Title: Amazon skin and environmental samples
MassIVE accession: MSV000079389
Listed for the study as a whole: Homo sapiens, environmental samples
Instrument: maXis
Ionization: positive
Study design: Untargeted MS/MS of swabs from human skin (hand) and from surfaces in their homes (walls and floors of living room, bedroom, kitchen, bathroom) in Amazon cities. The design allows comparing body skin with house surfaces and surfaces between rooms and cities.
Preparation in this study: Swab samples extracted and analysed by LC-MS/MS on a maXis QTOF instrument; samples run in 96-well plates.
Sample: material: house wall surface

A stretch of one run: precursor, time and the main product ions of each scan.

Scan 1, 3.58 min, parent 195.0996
95.085 20
97.027 26
101.061 28
105.072 28
121.066 39
121.101 20
125.065 25
126.973 24
137.098 25
139.039 23
148.082 21
149.098 26
163.042 21
167.111 33
174.087 29
177.101 23
178.092 25
178.152 32
179.070 20
180.010 25
185.092 23
195.101 100

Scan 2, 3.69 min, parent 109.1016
108.053 9
109.065 10
109.077 17
109.101 100

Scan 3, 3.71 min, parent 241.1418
81.074 18
95.052 30
107.084 26
109.063 22
121.060 18
125.096 17
127.121 19
142.127 20
151.146 18
163.110 26
181.085 45
181.128 30
182.086 19
183.149 39
196.141 18
197.120 20
199.078 18
218.095 19
219.080 17
220.112 19
223.138 22
241.140 100

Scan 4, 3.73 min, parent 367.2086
107.086 13
121.108 8
123.047 12
123.083 10
125.096 13
152.076 8
183.152 8
199.114 11
201.058 8
202.085 8
207.111 9
212.043 10
243.088 9
249.148 9
251.124 8
309.172 27
321.055 11
328.128 10
349.192 15
365.159 12
365.194 41
367.209 100

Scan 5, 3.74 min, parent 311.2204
107.086 66
109.099 55
125.054 67
149.098 57
151.040 61
153.094 62
163.116 62
165.093 68
165.131 56
181.076 65
183.099 65
196.102 65
275.201 72
277.137 87
291.200 56
292.189 85
293.133 73
293.173 69
307.138 55
309.166 96
309.234 58
311.217 100

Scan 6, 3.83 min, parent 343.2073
95.087 100
99.044 50
107.045 36
113.093 39
121.064 53
123.083 40
135.081 47
137.097 64
149.094 36
155.106 96
159.076 39
173.118 68
173.138 40
181.048 100
183.101 38
189.117 40
192.100 46
213.122 36
235.172 45
307.185 53
325.198 75
343.211 51

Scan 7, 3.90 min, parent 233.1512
87.044 17
88.045 19
99.079 18
117.073 19
143.102 17
145.064 16
145.095 18
155.093 21
159.061 20
162.152 18
165.097 20
172.094 31
173.097 17
191.019 16
201.151 19
205.085 33
208.070 24
209.086 21
211.068 17
211.759 20
217.087 18
233.148 100

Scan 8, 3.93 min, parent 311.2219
99.078 86
105.069 63
125.094 74
127.111 81
131.083 83
139.110 69
183.100 52
187.113 49
193.154 86
205.130 49
211.072 53
211.170 55
259.083 50
271.043 58
275.201 89
291.209 97
293.173 57
293.211 100
294.212 76
295.146 72
309.164 58
309.229 78

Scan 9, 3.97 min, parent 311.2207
99.048 33
105.073 47
107.087 55
135.115 46
143.105 37
151.113 49
155.105 83
165.097 47
180.109 32
181.123 44
209.116 47
211.074 51
211.179 41
212.179 36
222.090 33
275.200 100
276.201 38
277.121 47
291.195 45
293.213 94
294.216 32
295.133 40

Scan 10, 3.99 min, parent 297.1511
97.025 27
99.082 52
107.053 29
107.085 29
109.065 58
133.066 34
175.113 58
199.069 28
211.165 35
222.142 40
237.075 43
251.164 55
257.245 83
277.221 28
278.154 31
279.140 49
279.198 30
280.191 49
281.155 39
295.148 39
295.242 28
297.153 100

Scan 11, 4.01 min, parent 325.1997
110.096 40
119.087 38
121.099 62
131.083 64
135.081 54
149.097 44
153.094 43
159.122 43
165.133 61
185.115 61
207.047 37
209.137 38
209.154 100
227.165 84
231.223 37
233.148 37
248.186 41
249.149 55
289.177 100
303.118 37
307.187 97
325.198 51

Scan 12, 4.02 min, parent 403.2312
125.096 9
130.088 6
149.061 7
162.107 6
167.071 14
175.075 8
187.094 9
193.086 6
195.097 7
207.143 7
209.083 6
231.139 7
291.157 9
317.136 6
331.122 9
331.209 29
332.213 7
372.190 14
383.149 9
401.154 11
401.292 8
403.226 100

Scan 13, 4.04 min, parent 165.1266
85.060 19
95.087 26
97.102 23
99.081 25
105.071 36
109.025 24
109.066 28
119.082 26
121.103 19
125.069 21
125.982 27
135.078 23
147.081 25
147.117 45
148.121 26
149.071 11
150.068 24
165.129 100

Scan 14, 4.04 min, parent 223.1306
91.053 51
107.084 49
115.102 52
131.089 48
138.054 42
139.036 52
147.080 42
151.073 47
159.116 46
163.072 48
163.109 43
179.102 53
180.087 49
181.089 49
183.142 43
193.083 47
205.123 78
207.136 42
207.193 49
210.131 44
221.133 51
223.128 100

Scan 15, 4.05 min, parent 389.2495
95.084 5
109.066 5
137.056 5
167.066 8
176.074 5
215.082 6
217.110 5
224.081 5
263.079 5
263.153 5
271.110 5
277.130 5
285.076 8
293.111 6
319.097 9
322.136 5
338.103 7
360.153 6
369.124 6
380.713 5
387.236 38
389.250 100

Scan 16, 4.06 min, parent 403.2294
89.057 14
95.083 16
107.086 13
171.106 14
189.119 13
224.105 13
227.124 18
230.148 19
233.119 13
253.114 15
269.176 13
329.184 13
331.211 24
332.215 17
353.121 13
368.235 14
371.185 15
384.212 13
385.189 13
387.197 16
401.215 22
403.231 100

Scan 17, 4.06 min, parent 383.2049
103.078 38
117.098 34
128.113 26
131.073 33
133.075 27
143.108 48
161.099 28
181.044 28
195.110 29
212.109 26
240.159 31
246.117 34
253.083 29
265.101 29
336.104 52
337.163 31
345.246 28
349.230 28
364.258 28
381.188 81
381.223 79
383.201 100

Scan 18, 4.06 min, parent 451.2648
98.103 9
111.073 10
180.111 9
184.071 8
193.104 10
205.093 10
228.131 10
244.160 8
249.143 9
260.121 9
267.155 10
296.100 12
385.117 10
393.245 11
413.234 10
417.180 10
431.247 9
433.238 11
435.259 11
449.215 17
449.252 35
451.262 100

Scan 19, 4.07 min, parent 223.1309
83.048 25
109.025 27
109.099 25
121.101 30
133.102 27
141.055 25
141.090 31
143.109 27
149.078 32
149.097 30
152.083 35
163.105 25
165.079 29
168.063 40
170.053 32
181.087 33
191.065 35
193.099 36
205.120 28
206.127 27
207.061 25
223.129 100

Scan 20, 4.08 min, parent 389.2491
123.045 18
139.081 12
147.075 11
181.082 11
197.109 11
203.063 17
203.134 17
211.171 15
215.131 11
245.059 11
245.138 12
251.130 12
296.206 12
305.179 13
311.101 11
311.216 16
324.146 11
335.221 28
337.102 23
387.189 16
387.244 47
389.247 100

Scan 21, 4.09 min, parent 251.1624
105.067 17
107.084 20
109.100 16
117.094 15
125.099 16
127.114 15
139.015 25
157.106 18
165.120 20
173.014 15
187.148 15
193.163 15
201.151 16
206.118 16
208.070 17
217.155 15
233.095 16
233.268 15
235.099 16
235.171 36
239.103 19
251.162 100

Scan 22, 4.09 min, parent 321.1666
83.050 16
97.102 15
136.050 16
151.092 16
152.101 20
153.090 19
153.132 16
155.064 18
167.111 17
187.077 19
200.089 18
202.119 19
214.138 16
229.121 24
231.105 16
237.106 23
248.164 18
249.147 29
277.190 19
282.177 17
286.101 18
321.169 100

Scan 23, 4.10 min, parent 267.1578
95.085 21
99.081 14
106.073 11
121.064 10
121.103 11
123.078 12
131.085 12
167.108 19
184.095 14
189.122 11
191.063 10
192.131 11
193.119 10
203.025 12
207.134 11
209.117 16
215.140 12
224.108 13
231.128 11
249.145 17
255.110 11
267.157 100

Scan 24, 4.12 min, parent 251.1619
87.044 4
123.078 5
123.118 4
125.096 6
131.087 4
139.072 4
147.113 4
155.111 4
175.110 7
187.061 4
187.118 4
191.104 5
193.124 7
196.150 4
205.058 4
205.138 4
207.102 4
221.109 6
235.108 5
235.165 5
235.189 5
251.162 100

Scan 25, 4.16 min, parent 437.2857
101.055 18
125.100 16
141.095 18
161.131 30
167.106 23
191.079 18
201.106 16
205.118 17
212.098 19
251.162 73
265.143 24
372.131 16
377.228 30
403.259 20
417.246 28
420.245 18
421.287 22
422.357 21
425.230 16
435.235 79
435.268 56
437.286 100

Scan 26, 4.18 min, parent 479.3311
177.117 5
207.142 5
235.093 6
239.124 6
249.148 6
250.153 5
251.122 6
251.161 100
252.164 31
253.102 5
261.116 5
267.161 6
279.116 7
359.143 5
365.219 5
445.281 6
460.274 5
464.313 6
477.247 9
477.281 5
477.304 7
479.327 5

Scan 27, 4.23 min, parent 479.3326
97.068 15
145.093 9
193.124 9
206.063 10
211.089 10
251.162 100
252.164 10
257.160 9
264.232 10
265.137 9
289.209 9
295.147 12
298.172 9
327.165 10
420.117 9
420.272 9
431.199 9
433.211 13
461.291 9
476.256 11
477.246 18
477.279 21

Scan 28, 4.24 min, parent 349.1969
93.071 8
101.058 13
109.064 14
123.083 8
137.100 9
143.107 8
155.104 11
190.034 9
192.079 8
193.149 8
209.035 8
215.124 12
263.137 9
276.214 11
303.163 8
313.673 8
315.203 8
331.188 9
331.236 9
333.216 13
333.244 10
349.199 100

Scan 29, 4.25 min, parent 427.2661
117.091 28
118.086 12
143.106 12
171.102 13
175.134 22
181.131 9
183.099 9
207.106 13
218.125 9
227.151 9
233.175 20
275.128 9
294.147 9
323.123 15
324.130 14
373.238 11
377.275 9
393.263 9
425.208 14
425.249 27
425.313 9
427.267 100

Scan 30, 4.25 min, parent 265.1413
93.072 32
98.092 28
107.088 31
120.053 35
148.118 40
155.107 53
163.110 32
164.061 29
164.117 33
165.051 33
165.094 34
174.059 30
187.153 40
189.128 28
203.141 36
227.109 31
231.153 35
246.201 31
247.103 40
247.132 49
249.146 40
265.143 100

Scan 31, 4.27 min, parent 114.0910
113.021 3
113.106 6
113.966 8
114.092 100

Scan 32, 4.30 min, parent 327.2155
85.103 52
95.086 50
113.097 53
121.060 70
123.079 90
140.114 63
141.090 74
151.108 63
161.094 87
179.144 56
181.020 58
185.122 100
223.134 74
223.234 55
225.121 53
287.168 53
290.184 78
291.197 73
300.123 53
309.212 90
310.209 76
325.144 69

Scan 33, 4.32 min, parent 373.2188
100.055 7
107.088 6
111.043 8
111.083 8
183.101 7
187.118 6
189.070 6
209.111 6
221.112 6
255.153 7
265.118 7
271.163 6
293.220 9
296.148 7
319.226 6
320.243 6
355.216 13
356.094 6
356.210 8
371.198 12
371.230 8
373.221 100

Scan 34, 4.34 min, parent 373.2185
109.070 5
119.090 5
149.061 5
185.113 6
203.141 7
205.127 6
209.158 6
211.135 5
245.154 6
262.148 5
281.189 6
289.139 6
299.187 7
313.206 7
321.214 5
340.262 5
341.143 6
354.200 5
354.284 5
358.243 5
371.203 13
373.222 100

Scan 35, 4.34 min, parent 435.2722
83.048 7
125.096 10
179.110 11
213.111 11
215.121 8
227.122 14
245.139 11
249.107 9
262.148 8
279.173 8
334.198 10
335.178 8
353.185 8
377.233 15
383.209 7
401.216 18
401.252 7
419.238 10
419.278 9
433.224 13
433.250 34
435.271 100

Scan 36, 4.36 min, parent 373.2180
85.026 9
99.049 9
107.084 9
135.114 8
137.059 14
165.089 11
209.135 8
214.126 15
215.105 8
223.085 8
245.163 9
285.100 8
291.194 9
311.186 8
312.126 9
325.207 8
345.092 8
354.235 11
357.170 8
366.192 10
371.202 23
373.219 100

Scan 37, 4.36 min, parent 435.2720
89.061 8
111.087 8
147.082 8
213.105 8
219.027 9
235.132 13
245.134 9
246.120 8
249.104 7
251.155 12
292.202 11
319.150 10
348.174 9
351.202 10
377.193 10
378.189 10
401.219 10
401.729 8
419.240 10
433.220 20
433.260 17
435.271 100

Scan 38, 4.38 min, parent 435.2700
97.063 10
124.075 17
193.084 12
207.076 10
211.135 11
213.110 10
225.112 12
231.119 12
245.145 14
249.152 10
274.150 12
287.165 14
311.203 10
319.150 13
397.231 12
401.213 25
417.223 10
418.262 11
433.219 27
433.249 26
433.742 10
435.268 100

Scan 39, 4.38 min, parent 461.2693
117.090 8
125.027 9
141.088 10
143.108 9
147.116 8
162.071 8
163.034 10
171.103 9
245.147 10
263.027 9
329.115 9
335.206 9
359.271 9
371.273 8
389.250 32
399.235 16
423.281 12
444.227 9
444.254 9
445.251 23
459.260 13
461.274 100

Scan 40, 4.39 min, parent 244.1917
83.084 66
95.081 67
109.097 51
125.093 56
125.096 53
125.105 66
135.080 63
139.076 50
149.095 68
153.051 51
156.137 70
170.098 57
176.092 62
179.136 52
186.113 97
207.135 100
208.169 52
215.096 55
222.104 64
225.148 63
226.184 69
229.064 71

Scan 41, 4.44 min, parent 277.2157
95.046 13
99.082 13
105.067 14
110.059 13
121.098 28
131.093 20
133.102 28
135.118 17
149.026 15
151.109 16
159.116 16
161.130 18
175.109 30
180.087 14
187.149 20
193.157 13
221.153 13
231.217 15
235.133 14
245.079 14
261.148 14
277.214 100

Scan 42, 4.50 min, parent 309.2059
93.068 33
99.077 27
101.055 32
109.101 38
119.084 30
125.056 28
125.096 35
133.085 29
139.113 35
153.063 26
163.108 33
190.123 24
195.139 28
226.083 24
263.193 29
274.191 24
275.200 63
289.180 43
291.162 29
291.190 64
293.212 66
309.203 100

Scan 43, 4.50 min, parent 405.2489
109.107 46
116.075 34
120.080 35
143.105 50
155.094 39
155.114 35
183.069 40
189.112 38
192.108 35
214.118 48
217.141 50
229.146 46
245.139 48
251.154 40
285.173 43
293.183 35
307.145 35
383.212 36
385.216 61
387.157 34
387.236 100
388.233 66

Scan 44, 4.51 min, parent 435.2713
97.100 15
151.073 16
157.081 21
171.099 46
189.113 22
214.120 24
219.133 16
227.129 38
235.136 27
245.079 18
245.132 44
246.142 19
291.193 18
360.255 15
377.235 19
399.258 19
408.146 15
415.231 15
416.238 20
417.232 17
433.249 24
435.267 100

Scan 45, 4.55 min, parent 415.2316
87.100 18
95.088 16
107.086 18
109.102 17
129.085 16
173.099 15
181.050 19
191.082 16
202.117 15
225.109 21
245.135 18
259.080 21
266.180 15
321.200 17
327.185 18
343.258 19
379.240 18
395.242 18
397.224 28
397.260 22
398.239 22
415.235 100

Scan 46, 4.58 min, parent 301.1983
95.084 6
99.045 8
110.101 7
111.080 6
121.104 7
129.067 7
138.096 7
159.079 7
166.129 7
174.048 8
182.121 6
203.133 7
207.099 10
217.084 6
231.111 7
237.174 12
240.030 6
240.165 8
241.138 7
268.082 7
294.116 7
301.197 100

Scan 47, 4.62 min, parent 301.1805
81.066 75
97.064 75
108.049 82
110.099 83
147.126 74
173.134 69
176.082 85
181.065 70
181.100 73
187.110 70
195.132 70
196.175 74
214.089 76
221.092 79
223.130 71
237.183 79
267.219 69
276.092 73
281.128 70
282.167 100
282.210 75
297.128 71

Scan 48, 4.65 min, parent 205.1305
96.080 15
99.049 20
122.055 18
130.090 14
138.131 24
145.069 21
146.062 20
149.023 31
150.060 18
151.029 16
158.059 20
164.044 14
165.139 14
176.089 19
178.117 43
181.095 24
184.086 16
192.095 15
196.063 19
202.096 17
203.110 18
205.129 100

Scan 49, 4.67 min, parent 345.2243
95.046 15
95.087 21
108.049 15
113.094 12
135.119 18
157.121 12
161.096 12
173.087 12
189.110 22
192.139 12
193.122 18
195.104 12
195.143 14
211.131 19
229.074 13
285.098 13
291.195 23
293.207 13
302.196 13
309.199 17
311.222 14
345.224 100

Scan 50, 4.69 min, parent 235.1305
89.059 7
95.083 5
97.031 7
97.068 6
97.102 6
123.116 7
125.100 5
142.067 5
163.072 5
164.064 7
174.064 5
175.080 6
175.101 5
184.074 6
191.151 6
211.794 6
215.099 7
216.086 8
217.078 7
217.108 6
219.142 6
235.131 100

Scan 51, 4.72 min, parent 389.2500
85.063 18
96.047 13
127.076 12
127.114 15
129.087 12
130.117 13
143.107 12
149.028 29
155.070 12
157.101 19
159.081 12
177.096 12
195.124 13
212.139 12
237.155 12
256.822 12
271.148 12
292.938 12
293.211 12
353.191 13
387.174 22
389.252 100

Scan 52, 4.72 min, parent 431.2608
117.088 6
121.101 7
171.131 5
203.144 5
207.093 4
227.128 6
229.146 5
233.118 6
245.136 8
249.142 4
277.137 5
302.172 4
304.152 4
324.175 4
375.222 4
395.263 4
412.298 8
414.229 4
415.230 9
429.244 5
429.316 7
431.261 100

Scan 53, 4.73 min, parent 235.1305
92.062 6
93.072 6
99.083 5
101.061 6
117.071 6
125.058 8
135.114 6
139.081 7
151.109 7
166.998 8
167.036 8
172.092 6
181.090 5
185.065 5
188.034 6
207.054 7
212.110 6
216.110 5
216.130 7
218.157 6
224.090 6
235.130 100

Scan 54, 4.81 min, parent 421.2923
110.059 6
127.094 7
137.090 6
139.034 6
153.093 6
167.114 7
195.118 9
207.113 9
261.148 8
291.231 7
297.240 6
305.141 8
308.201 7
326.143 8
371.212 7
389.730 6
401.241 8
405.221 7
413.250 7
419.234 30
419.270 15
421.291 100

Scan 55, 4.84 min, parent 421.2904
99.086 11
99.120 13
139.117 15
153.098 10
155.107 20
161.101 12
193.124 19
203.124 11
205.119 14
207.073 14
229.148 20
243.209 11
289.190 11
296.158 15
314.089 14
347.206 13
375.217 11
403.274 25
406.264 17
419.238 29
419.264 62
421.290 100

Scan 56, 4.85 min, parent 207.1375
79.054 23
83.052 15
85.064 15
93.070 25
94.076 20
97.102 13
107.086 16
108.051 14
123.079 14
125.108 16
144.002 16
147.115 25
149.091 15
150.068 13
151.072 13
164.054 16
177.078 16
185.091 19
188.068 14
189.124 20
189.169 13
207.135 100

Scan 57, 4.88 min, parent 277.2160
86.059 31
91.047 35
105.065 52
117.075 38
121.096 48
131.051 53
132.059 33
137.094 30
139.107 46
149.025 91
159.113 43
163.146 35
171.115 31
171.139 89
177.101 41
179.142 34
193.165 30
239.122 31
259.102 34
259.208 48
261.186 37
277.212 100

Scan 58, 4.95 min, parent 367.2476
81.074 43
99.082 55
105.076 40
107.049 48
125.097 41
151.117 41
161.093 57
177.129 90
195.107 52
251.167 48
255.124 41
266.149 43
275.199 90
304.041 41
315.207 42
349.231 100
351.249 60
358.171 71
365.194 90
365.231 56
365.260 52
367.246 87

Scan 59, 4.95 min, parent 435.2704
117.099 7
163.108 9
181.044 8
195.100 6
227.124 7
228.135 7
229.110 7
229.140 7
233.120 11
241.192 6
245.139 17
248.142 7
255.130 7
273.196 6
323.234 6
397.249 6
399.239 9
415.237 6
415.279 15
418.295 8
433.258 33
435.271 100

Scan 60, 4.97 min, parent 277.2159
97.104 13
107.085 24
118.051 17
135.080 15
135.121 16
137.093 24
137.130 14
149.024 23
149.133 22
154.128 14
163.114 27
169.124 20
177.163 23
179.128 18
216.095 13
218.124 13
241.195 13
249.123 13
249.214 14
259.206 15
268.110 14
277.214 100

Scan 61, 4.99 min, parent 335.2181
89.059 9
135.090 10
147.073 11
151.102 7
166.095 8
175.149 10
177.090 7
181.135 9
190.168 7
191.087 8
193.082 12
196.136 7
216.098 8
228.108 8
233.154 9
238.145 9
255.140 9
270.123 9
279.163 10
296.117 8
317.216 13
335.219 100

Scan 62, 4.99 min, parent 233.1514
84.055 14
93.068 12
97.065 9
125.096 12
127.112 12
145.081 10
147.068 9
155.072 12
158.064 11
159.066 11
171.032 14
172.095 17
175.125 10
191.068 11
192.072 10
194.042 10
201.072 10
205.106 11
207.104 10
217.031 11
229.075 10
233.151 100

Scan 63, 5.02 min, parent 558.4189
117.091 47
131.073 27
133.092 27
143.104 33
171.102 34
175.131 41
213.116 28
225.147 26
227.125 66
233.175 43
249.147 30
265.137 26
291.208 28
337.229 28
355.169 24
388.256 33
415.235 32
525.265 27
541.397 69
542.391 27
556.299 31
558.418 100
